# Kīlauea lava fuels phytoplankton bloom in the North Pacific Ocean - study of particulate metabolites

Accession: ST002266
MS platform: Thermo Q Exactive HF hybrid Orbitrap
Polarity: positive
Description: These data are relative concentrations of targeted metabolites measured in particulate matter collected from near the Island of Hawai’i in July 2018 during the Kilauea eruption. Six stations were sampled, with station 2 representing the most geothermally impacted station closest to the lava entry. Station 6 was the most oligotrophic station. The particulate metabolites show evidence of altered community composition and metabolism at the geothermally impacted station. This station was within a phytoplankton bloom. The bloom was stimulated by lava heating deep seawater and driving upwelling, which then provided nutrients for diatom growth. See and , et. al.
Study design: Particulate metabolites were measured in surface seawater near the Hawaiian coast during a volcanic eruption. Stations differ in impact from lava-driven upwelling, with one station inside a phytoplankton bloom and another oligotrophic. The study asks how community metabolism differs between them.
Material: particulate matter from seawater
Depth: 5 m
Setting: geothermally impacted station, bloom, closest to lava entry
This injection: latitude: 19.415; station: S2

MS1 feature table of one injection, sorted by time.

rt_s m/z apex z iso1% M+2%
91 253.118 5.2e4 - - -
91 127.039 4.9e4 - - -
91 181.127 1.7e5 - - -
91 161.060 3.8e4 - - -
92 110.522 1.9e5 - - -
92 231.170 1.4e5 - - -
92 169.127 9.9e4 - - -
92 138.088 9.4e4 - - -
92 137.060 6.5e4 - - -
92 139.988 2.8e5 - - -
92 156.991 2.3e5 - - -
92 160.023 5.7e4 - - -
92 173.958 4.1e4 - - -
92 200.991 5.8e4 - - -
92 286.128 5.2e4 - - -
92 213.283 4.1e4 - - -
92 108.518 3.8e4 - - -
92 214.900 3.8e4 - - -
93 111.021 5.2e5 - - -
93 166.080 9.0e4 - - -
93 196.083 5.6e5 1 8 -
93 141.984 9.0e4 - - -
93 223.108 7.1e4 - - -
93 212.078 3.9e4 - - -
94 171.099 8.6e5 1 7 -
94 128.951 5.6e5 - - -
94 149.117 1.0e5 - - -
94 169.998 6.7e4 - - -
94 194.175 5.7e4 - - -
94 280.129 4.2e4 - - -
95 110.060 5.0e4 - - -
95 167.107 9.6e4 - - -
96 160.023 5.6e4 - - -
96 227.066 5.0e4 - - -
96 196.097 4.2e4 - - -
96 172.996 4.1e4 - - -
96 302.207 3.7e4 - - -
97 185.117 6.4e4 - - -
97 160.023 5.8e4 - - -
97 152.071 5.0e4 - - -
